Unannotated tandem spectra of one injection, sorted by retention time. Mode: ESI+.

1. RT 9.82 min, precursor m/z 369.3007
[369.298:1000]|[351.252:154]|[338.163:131]|[337.259:73]|[337.205:81]|[330.760:124]|[277.124:81]|[265.276:77]|[258.750:143]|[209.000:77]|[180.101:81]|[169.020:104]|[131.006:147]|[107.966:73]

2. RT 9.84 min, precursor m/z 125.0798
[125.079:1000]|[116.971:177]|[85.933:139]|[80.047:133]

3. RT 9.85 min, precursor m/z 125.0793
[108.044:1000]

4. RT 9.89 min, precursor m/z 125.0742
[117.016:1000]|[110.978:936]|[84.041:710]|[79.037:903]

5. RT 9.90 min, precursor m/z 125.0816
[107.077:258]|[84.959:1000]|[78.032:326]

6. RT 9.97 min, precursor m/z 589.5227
[589.517:1000]|[587.506:134]|[573.544:144]|[572.564:153]|[571.491:157]|[544.476:208]|[478.328:144]|[445.299:139]|[267.153:171]|[235.245:134]|[187.052:153]|[151.146:199]|[124.008:134]|[118.922:153]

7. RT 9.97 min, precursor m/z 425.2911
[425.290:1000]|[423.267:25]|[422.785:21]|[417.333:33]|[400.922:23]|[380.778:24]|[380.035:24]|[365.244:29]|[323.196:20]|[306.688:22]|[202.109:25]|[182.099:22]|[124.975:22]|[86.094:19]

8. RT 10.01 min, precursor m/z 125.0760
[117.952:1000]

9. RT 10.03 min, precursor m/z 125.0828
[115.966:897]|[114.022:931]|[107.026:1000]|[83.056:759]|[82.010:862]

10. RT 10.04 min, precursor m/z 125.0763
[125.079:1000]|[116.971:126]|[115.965:84]|[108.047:114]|[84.959:214]

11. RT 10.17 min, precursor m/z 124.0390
[124.039:1000]|[115.962:42]

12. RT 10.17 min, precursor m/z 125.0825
[106.048:1000]

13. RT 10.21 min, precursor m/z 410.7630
[410.763:349]|[391.430:144]|[390.274:158]|[380.271:153]|[376.209:134]|[371.768:134]|[370.136:177]|[361.206:258]|[344.196:206]|[343.192:1000]|[321.234:144]|[222.026:139]|[147.122:158]|[85.100:182]

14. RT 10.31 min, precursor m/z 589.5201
[589.519:1000]|[587.585:110]|[587.503:220]|[571.498:107]|[554.708:131]|[525.473:110]|[500.754:131]|[465.804:101]|[410.762:298]|[399.373:101]|[341.115:101]|[334.255:140]|[265.214:122]|[145.105:98]

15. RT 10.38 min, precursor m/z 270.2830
[270.283:1000]|[258.282:103]|[252.167:132]|[230.885:56]|[162.097:85]|[160.009:179]|[126.034:111]|[82.944:64]

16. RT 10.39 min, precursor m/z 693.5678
[693.567:1000]|[691.464:45]|[691.405:73]|[690.566:67]|[689.547:53]|[683.141:58]|[550.921:50]|[398.824:42]|[313.279:111]|[299.261:54]|[184.076:159]|[175.992:44]|[146.094:42]|[141.064:58]

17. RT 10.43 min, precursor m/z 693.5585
[693.565:1000]|[691.466:90]|[690.557:102]|[596.826:57]|[551.489:36]|[444.921:36]|[437.296:36]|[386.234:38]|[354.280:62]|[325.318:43]|[314.175:39]|[299.261:70]|[206.946:36]|[184.073:51]

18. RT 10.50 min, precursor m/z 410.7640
[410.767:437]|[397.277:177]|[369.746:96]|[361.210:252]|[344.208:188]|[343.194:1000]|[337.714:109]|[329.189:106]|[289.145:99]|[259.141:140]|[258.038:102]|[185.136:89]|[184.078:181]|[147.116:99]

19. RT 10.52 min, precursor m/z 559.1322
[559.132:1000]|[557.280:66]|[530.895:58]|[436.328:64]|[422.034:71]|[373.103:175]|[357.063:135]|[301.061:118]|[297.079:98]|[287.032:60]|[283.050:82]|[227.037:55]|[225.059:126]|[223.061:76]

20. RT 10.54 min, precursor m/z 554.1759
[550.632:156]|[478.332:273]|[411.260:153]|[410.756:188]|[373.106:224]|[372.103:330]|[371.102:1000]|[356.071:281]|[355.069:284]|[299.060:196]|[297.081:182]|[285.015:168]|[225.046:369]|[223.071:403]

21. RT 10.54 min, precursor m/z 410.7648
[410.769:703]|[409.199:185]|[408.239:108]|[398.771:117]|[371.267:194]|[361.205:622]|[343.199:1000]|[271.988:113]|[261.121:108]|[229.035:99]|[223.091:117]|[199.049:126]|[198.137:113]|[157.098:113]

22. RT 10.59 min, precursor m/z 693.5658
[693.563:1000]|[691.470:83]|[690.564:114]|[679.649:43]|[674.844:41]|[645.463:45]|[558.301:41]|[552.382:45]|[551.503:66]|[315.281:61]|[300.261:41]|[299.269:136]|[184.074:71]|[181.013:45]

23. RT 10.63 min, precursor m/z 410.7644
[410.765:541]|[409.049:131]|[380.272:149]|[361.200:257]|[345.197:252]|[343.199:1000]|[337.145:203]|[331.211:198]|[313.204:135]|[261.077:117]|[225.074:140]|[164.036:131]|[162.949:122]|[125.003:135]

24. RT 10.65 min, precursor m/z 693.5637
[693.561:1000]|[691.450:58]|[690.573:60]|[690.156:34]|[689.570:46]|[637.383:32]|[602.532:32]|[551.517:37]|[390.250:31]|[381.029:31]|[348.255:34]|[299.254:78]|[286.224:31]|[184.073:135]

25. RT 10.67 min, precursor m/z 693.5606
[693.566:1000]|[614.419:45]|[594.822:35]|[551.518:43]|[383.345:36]|[314.288:43]|[299.259:79]|[284.283:35]|[243.212:33]|[199.190:33]|[198.087:37]|[186.075:48]|[184.071:57]|[140.999:35]

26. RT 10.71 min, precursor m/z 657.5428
[657.544:1000]|[655.589:60]|[655.530:592]|[655.471:61]|[654.594:50]|[654.520:63]|[499.161:51]|[439.411:66]|[393.468:50]|[299.272:66]|[264.264:48]|[205.108:60]|[151.079:53]|[140.069:46]

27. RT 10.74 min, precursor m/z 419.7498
[381.756:614]|[365.169:474]|[361.166:737]|[358.175:491]|[339.238:667]|[270.016:474]|[233.085:526]|[231.075:562]|[215.042:562]|[213.948:702]|[184.073:1000]|[181.013:474]|[163.017:895]|[140.986:614]

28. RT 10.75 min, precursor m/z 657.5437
[657.543:1000]|[655.527:726]|[654.600:66]|[654.568:51]|[616.437:52]|[606.823:52]|[521.480:71]|[372.252:48]|[321.296:41]|[301.109:44]|[299.263:98]|[268.266:41]|[264.277:61]|[223.131:41]

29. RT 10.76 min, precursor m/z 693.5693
[693.562:1000]|[691.555:34]|[690.565:120]|[689.579:35]|[679.430:33]|[633.479:51]|[553.198:38]|[515.175:31]|[373.208:31]|[359.200:28]|[299.258:34]|[298.254:27]|[116.071:33]|[108.086:38]

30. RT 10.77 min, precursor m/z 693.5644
[693.563:1000]|[691.464:48]|[689.551:31]|[633.456:30]|[617.395:35]|[551.355:32]|[518.893:30]|[478.351:32]|[353.276:38]|[300.272:50]|[299.264:52]|[184.072:69]|[175.091:29]|[101.070:32]

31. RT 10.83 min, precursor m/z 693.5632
[693.567:1000]|[691.582:75]|[690.616:60]|[690.536:48]|[689.568:35]|[621.032:42]|[616.393:35]|[552.524:51]|[313.274:49]|[293.211:35]|[184.071:49]|[175.152:37]|[167.031:47]|[86.103:48]

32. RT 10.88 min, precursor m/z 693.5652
[693.560:1000]|[691.141:32]|[690.557:98]|[689.572:40]|[614.398:35]|[546.861:37]|[416.943:40]|[371.317:34]|[329.254:35]|[314.283:38]|[185.078:56]|[184.073:68]|[159.973:31]|[106.062:31]

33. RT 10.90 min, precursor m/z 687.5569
[687.555:1000]|[685.827:49]|[685.538:67]|[685.436:468]|[684.626:29]|[684.541:92]|[503.836:33]|[487.412:47]|[439.280:29]|[350.247:29]|[325.220:29]|[263.169:42]|[223.130:40]|[100.087:39]

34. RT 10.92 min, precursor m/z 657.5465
[657.542:1000]|[655.530:481]|[654.591:29]|[654.523:35]|[644.670:30]|[537.306:41]|[461.405:32]|[347.263:28]|[300.232:28]|[270.286:29]|[263.171:48]|[243.025:67]|[186.124:28]|[184.076:32]

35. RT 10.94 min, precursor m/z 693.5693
[693.563:1000]|[690.562:63]|[362.285:28]|[353.267:30]|[333.332:41]|[299.251:31]|[286.249:25]|[285.967:27]|[271.228:33]|[231.845:28]|[186.989:24]|[184.073:26]|[126.055:36]|[117.092:29]

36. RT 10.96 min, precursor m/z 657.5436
[657.543:1000]|[655.527:472]|[655.461:42]|[654.615:45]|[654.515:26]|[571.537:28]|[561.428:32]|[561.383:27]|[472.206:35]|[363.746:32]|[346.249:34]|[262.236:28]|[249.113:33]|[138.052:25]

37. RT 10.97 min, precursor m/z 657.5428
[657.540:1000]|[655.613:30]|[655.531:563]|[654.596:30]|[653.649:29]|[613.729:36]|[607.438:25]|[535.341:28]|[438.307:24]|[375.323:27]|[352.338:27]|[318.298:27]|[299.257:30]|[185.048:29]

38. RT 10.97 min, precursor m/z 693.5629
[693.564:1000]|[691.570:60]|[690.551:130]|[690.498:47]|[658.898:38]|[648.159:39]|[585.073:47]|[551.497:43]|[469.774:36]|[353.271:72]|[313.275:60]|[299.261:83]|[184.076:94]|[164.094:40]

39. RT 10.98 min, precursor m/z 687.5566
[687.555:868]|[685.544:43]|[685.436:1000]|[684.566:139]|[684.393:32]|[683.523:31]|[496.319:34]|[327.259:32]|[313.263:40]|[184.074:64]

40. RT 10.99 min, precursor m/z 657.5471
[657.545:1000]|[655.643:39]|[655.529:498]|[655.464:50]|[654.511:38]|[553.306:25]|[501.473:20]|[396.220:26]|[375.171:20]|[348.924:19]|[206.130:19]|[165.089:21]|[142.029:26]|[138.062:19]

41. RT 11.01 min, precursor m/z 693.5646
[693.568:1000]|[691.562:31]|[691.467:20]|[690.550:110]|[689.601:21]|[689.537:23]|[624.387:19]|[366.115:25]|[332.309:31]|[299.258:64]|[277.203:19]|[184.073:23]|[119.988:22]|[86.097:22]

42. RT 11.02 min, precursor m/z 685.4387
[685.439:1000]|[683.559:192]|[683.432:38]|[682.545:44]|[681.558:48]|[679.822:32]|[664.095:29]|[647.592:34]|[313.273:31]|[299.261:41]|[282.275:25]|[267.173:24]|[260.181:23]|[249.260:33]

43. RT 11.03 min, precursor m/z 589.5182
[589.519:1000]|[587.505:225]|[587.412:148]|[586.559:75]|[572.520:155]|[543.478:91]|[473.390:73]|[352.257:73]|[349.302:89]|[310.310:82]|[293.251:101]|[263.777:75]|[180.183:75]|[167.144:80]

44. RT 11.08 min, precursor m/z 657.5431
[657.548:1000]|[655.626:25]|[655.531:419]|[655.476:48]|[654.530:48]|[521.546:28]|[356.221:21]|[351.263:21]|[299.262:30]|[289.185:42]|[268.278:25]|[266.276:21]|[263.166:21]|[247.168:36]

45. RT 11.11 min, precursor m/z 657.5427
[657.548:1000]|[655.529:412]|[654.606:28]|[647.849:22]|[552.364:15]|[488.392:14]|[451.951:17]|[396.234:18]|[380.355:19]|[299.259:17]|[275.195:14]|[268.944:17]|[87.921:15]

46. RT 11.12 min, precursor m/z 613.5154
[613.519:1000]|[611.504:712]|[610.582:57]|[610.339:79]|[599.476:52]|[514.445:69]|[443.294:62]|[289.103:62]|[263.162:62]|[225.197:51]|[217.198:59]|[203.030:52]|[133.104:59]|[109.100:52]

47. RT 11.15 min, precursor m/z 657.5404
[657.543:1000]|[655.528:482]|[654.537:26]|[619.568:15]|[413.104:21]

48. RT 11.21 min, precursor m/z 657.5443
[657.541:1000]|[655.861:19]|[655.616:22]|[655.532:389]|[609.185:31]|[410.835:18]|[380.398:19]|[332.242:24]|[307.264:20]|[299.252:18]|[175.149:24]|[175.035:27]|[101.070:22]|[95.086:18]

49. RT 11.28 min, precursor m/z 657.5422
[657.544:1000]|[655.526:505]|[655.438:39]|[654.997:23]|[654.515:33]|[636.593:28]|[634.356:17]|[621.532:19]|[619.527:17]|[607.429:20]|[561.454:30]|[233.936:19]|[228.174:17]|[183.214:23]

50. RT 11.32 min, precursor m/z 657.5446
[657.543:1000]|[655.530:691]|[654.512:33]|[551.304:26]|[521.485:22]|[345.249:30]|[265.262:23]|[264.270:27]|[204.094:22]

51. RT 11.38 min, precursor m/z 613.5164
[613.520:1000]|[611.504:450]|[611.445:52]|[610.596:58]|[610.519:82]|[610.346:54]|[606.442:77]|[355.081:63]|[283.265:51]|[263.163:66]|[209.196:51]|[197.164:50]|[123.049:67]|[89.063:51]

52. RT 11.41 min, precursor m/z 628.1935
[445.134:207]|[373.096:339]|[372.101:306]|[371.102:885]|[360.027:256]|[359.031:344]|[356.073:319]|[355.072:1000]|[299.060:799]|[285.016:370]|[267.000:214]|[225.046:548]|[224.068:209]|[223.062:597]

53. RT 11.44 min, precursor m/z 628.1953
[626.584:194]|[445.121:271]|[372.099:424]|[371.101:819]|[357.070:250]|[356.073:227]|[355.070:816]|[300.063:196]|[299.061:1000]|[285.011:472]|[266.999:196]|[226.044:194]|[225.046:592]|[223.064:842]

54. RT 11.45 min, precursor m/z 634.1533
[634.148:1000]|[632.533:108]|[631.534:184]|[617.549:139]|[374.114:70]|[362.030:106]|[310.286:72]|[308.262:106]|[307.277:106]|[301.051:108]|[271.228:77]|[225.062:91]|[121.102:79]|[87.044:64]

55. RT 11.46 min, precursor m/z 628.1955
[445.118:170]|[373.102:339]|[372.102:469]|[371.099:1000]|[359.026:217]|[357.074:234]|[356.069:247]|[355.072:701]|[300.064:170]|[299.064:274]|[285.012:332]|[281.053:359]|[225.044:591]|[223.066:671]

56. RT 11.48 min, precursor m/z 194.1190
[194.121:1000]|[149.968:82]|[135.095:93]|[135.045:210]|[134.096:68]|[134.061:82]|[133.934:93]

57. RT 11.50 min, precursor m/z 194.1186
[194.120:1000]|[188.957:79]|[154.981:104]|[153.083:110]|[136.085:94]|[135.044:53]|[125.108:82]

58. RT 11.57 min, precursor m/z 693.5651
[693.562:1000]|[691.580:60]|[691.443:20]|[690.556:44]|[571.533:17]|[551.507:111]|[480.230:17]|[353.258:17]|[313.273:20]|[312.230:20]|[273.195:18]|[196.151:18]|[115.034:20]|[95.084:17]

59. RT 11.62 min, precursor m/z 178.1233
[178.127:1000]|[138.095:70]|[137.090:81]|[136.082:44]|[119.048:228]|[117.956:94]|[109.062:57]|[93.044:67]|[91.054:151]

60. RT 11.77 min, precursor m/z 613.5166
[613.519:1000]|[611.502:604]|[611.402:109]|[610.487:93]|[553.505:55]|[359.032:57]|[311.327:57]|[302.221:59]|[273.127:61]|[223.134:78]|[204.091:59]|[178.093:55]|[147.121:61]|[113.098:59]

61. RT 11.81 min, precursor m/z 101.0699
[101.070:1000]|[91.506:84]

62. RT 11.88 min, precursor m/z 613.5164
[613.517:1000]|[611.912:74]|[611.501:476]|[610.342:48]|[593.525:37]|[584.846:38]|[385.328:51]|[373.102:41]|[269.228:50]|[223.130:124]|[157.102:33]|[119.083:59]|[106.062:35]|[83.085:38]

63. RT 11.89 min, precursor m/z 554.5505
[554.552:1000]|[552.514:63]|[551.623:146]|[551.297:70]|[535.549:68]|[329.336:74]|[328.315:132]|[315.319:70]|[300.290:242]|[298.321:67]|[296.299:84]|[283.279:104]|[282.279:107]|[252.263:60]

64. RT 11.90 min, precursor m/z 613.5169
[613.518:1000]|[611.602:48]|[611.503:438]|[611.384:68]|[489.411:47]|[443.415:55]|[417.070:37]|[412.337:38]|[308.265:56]|[263.157:53]|[223.132:72]|[137.112:52]|[124.125:41]|[121.105:38]

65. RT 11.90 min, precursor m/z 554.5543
[554.556:1000]|[552.566:127]|[551.643:182]|[551.507:98]|[328.317:135]|[310.309:90]|[300.290:346]|[298.306:119]|[296.236:98]|[295.155:103]|[283.288:158]|[282.286:198]|[264.271:111]|[226.054:103]

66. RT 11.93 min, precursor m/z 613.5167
[613.517:1000]|[611.499:496]|[611.401:80]|[610.337:85]|[581.730:54]|[549.441:45]|[390.993:57]|[373.349:45]|[371.115:66]|[348.256:44]|[281.258:47]|[247.198:45]|[226.025:45]|[223.130:130]

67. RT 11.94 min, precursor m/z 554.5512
[554.550:1000]|[551.625:103]|[551.539:117]|[449.237:88]|[311.312:93]|[310.315:144]|[300.292:489]|[299.062:100]|[298.308:125]|[296.299:88]|[282.280:237]|[270.287:83]|[233.203:90]|[135.118:83]

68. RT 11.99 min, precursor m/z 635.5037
[635.497:1000]|[633.537:113]|[633.476:136]|[633.420:107]|[632.543:162]|[617.550:235]|[573.532:116]|[420.398:110]|[331.260:186]|[330.257:174]|[328.238:116]|[301.068:116]|[267.295:113]|[245.215:104]

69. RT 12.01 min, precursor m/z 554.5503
[554.551:1000]|[552.580:89]|[551.644:254]|[381.039:80]|[300.289:181]|[299.073:73]|[298.312:89]|[284.291:120]|[282.280:273]|[270.280:134]|[266.254:73]|[254.286:75]|[141.992:66]|[94.073:66]

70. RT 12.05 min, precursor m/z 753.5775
[753.587:191]|[694.515:58]|[570.532:60]|[389.305:94]|[389.257:30]|[364.259:36]|[185.078:41]|[184.075:1000]|[175.132:33]

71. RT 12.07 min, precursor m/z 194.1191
[194.121:1000]|[190.982:99]|[153.933:52]|[140.071:99]|[135.046:240]

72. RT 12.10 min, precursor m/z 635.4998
[635.503:1000]|[633.550:142]|[633.477:98]|[633.422:86]|[618.566:63]|[617.542:137]|[573.544:97]|[572.386:66]|[368.382:82]|[330.254:218]|[328.242:284]|[310.285:61]|[279.241:61]|[135.100:76]

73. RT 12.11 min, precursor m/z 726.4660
[687.440:88]|[686.440:474]|[685.437:1000]|[184.073:331]

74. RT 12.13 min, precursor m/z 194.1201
[194.118:1000]|[157.010:140]|[152.121:43]|[147.092:46]|[136.086:52]|[135.049:125]|[134.069:55]

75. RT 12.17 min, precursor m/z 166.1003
[149.085:283]|[149.019:189]|[135.073:208]|[125.082:189]|[124.087:1000]|[123.092:245]|[121.059:396]|[120.080:104]|[111.054:160]|[107.965:245]|[82.023:198]

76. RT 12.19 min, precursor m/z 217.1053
[217.105:1000]|[201.171:80]|[174.922:108]|[172.138:185]|[161.091:44]|[151.941:96]|[134.106:116]

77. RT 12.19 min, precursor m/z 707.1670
[707.166:1000]|[705.566:109]|[705.499:87]|[663.446:201]|[495.275:118]|[447.292:106]|[447.126:78]|[389.268:107]|[373.109:92]|[372.106:130]|[371.103:154]|[355.061:85]|[225.048:174]|[184.076:382]

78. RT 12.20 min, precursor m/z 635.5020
[635.503:1000]|[633.539:314]|[633.488:136]|[632.622:97]|[632.538:90]|[617.544:129]|[589.540:85]|[435.293:115]|[330.257:164]|[329.233:150]|[328.238:162]|[309.283:143]|[264.266:99]|[175.132:88]

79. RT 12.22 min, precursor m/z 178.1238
[178.126:1000]|[161.120:67]|[153.939:51]|[140.045:39]|[135.922:81]|[119.045:132]|[109.037:93]

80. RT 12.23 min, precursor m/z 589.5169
[589.520:1000]|[587.501:449]|[587.400:91]|[586.502:113]|[574.562:110]|[573.522:65]|[447.383:88]|[445.406:62]|[310.311:68]|[292.297:80]|[264.272:108]|[262.254:137]|[181.174:62]|[121.099:65]

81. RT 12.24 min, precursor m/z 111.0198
[109.020:176]|[107.012:220]|[106.012:198]|[101.013:137]|[100.014:231]|[97.010:1000]|[88.003:665]|[79.003:313]

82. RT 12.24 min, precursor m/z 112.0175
[110.128:56]|[109.018:1000]|[109.001:159]|[107.014:425]|[106.015:271]|[100.011:790]|[98.006:467]|[97.008:986]|[89.001:299]|[88.004:631]|[84.941:103]|[75.892:182]

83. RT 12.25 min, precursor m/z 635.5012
[635.505:1000]|[633.552:203]|[633.479:273]|[632.539:90]|[618.560:204]|[617.563:251]|[616.637:74]|[431.382:83]|[351.217:72]|[330.255:137]|[328.243:199]|[310.284:67]|[264.271:107]|[137.103:128]

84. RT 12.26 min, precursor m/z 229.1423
[229.142:1000]|[202.907:104]|[187.982:69]|[185.111:85]|[184.886:123]|[163.967:53]|[148.065:88]|[147.090:120]|[145.955:79]|[142.992:79]|[136.079:113]|[118.964:63]|[117.021:120]

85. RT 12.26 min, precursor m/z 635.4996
[635.500:1000]|[633.543:243]|[633.482:160]|[632.527:93]|[632.403:82]|[622.619:56]|[615.537:64]|[589.562:49]|[330.249:71]|[328.240:82]|[309.282:71]|[268.305:55]|[266.282:56]|[200.042:46]

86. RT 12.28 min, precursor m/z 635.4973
[635.499:1000]|[633.548:178]|[633.485:204]|[632.530:90]|[629.983:43]|[617.566:75]|[615.551:49]|[571.501:52]|[519.451:42]|[331.255:67]|[330.252:72]|[328.239:179]|[235.163:46]|[166.137:48]

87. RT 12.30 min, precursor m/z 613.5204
[613.513:1000]|[611.919:56]|[611.891:56]|[611.495:477]|[610.563:63]|[610.488:59]|[571.516:58]|[389.386:54]|[321.285:86]|[305.243:96]|[245.193:77]|[223.145:54]|[203.179:73]|[134.104:52]

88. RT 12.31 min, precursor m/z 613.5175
[613.514:1000]|[611.503:300]|[611.441:47]|[611.383:45]|[610.506:36]|[610.350:72]|[571.517:43]|[473.396:43]|[432.759:40]|[421.403:27]|[388.322:27]|[264.263:34]|[223.131:31]|[110.104:27]

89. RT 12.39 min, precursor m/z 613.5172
[613.518:1000]|[611.505:310]|[610.552:60]|[610.490:89]|[610.348:71]|[526.493:44]|[474.398:59]|[408.333:38]|[380.245:41]|[325.222:41]|[319.269:60]|[177.121:39]|[123.117:59]|[106.063:39]

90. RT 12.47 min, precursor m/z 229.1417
[229.142:1000]|[189.133:71]|[189.111:172]|[188.103:63]|[187.984:55]|[186.984:101]|[184.893:74]|[169.099:93]|[168.189:90]|[163.960:109]|[149.078:82]|[147.952:71]|[119.085:68]|[118.969:82]

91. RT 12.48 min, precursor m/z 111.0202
[109.016:233]|[106.014:348]|[101.012:99]|[97.008:1000]|[88.002:257]|[79.994:126]

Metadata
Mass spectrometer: maXis
Run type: blank
Dataset: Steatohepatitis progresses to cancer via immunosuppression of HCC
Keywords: HCC, NAFLD, NASH
Repository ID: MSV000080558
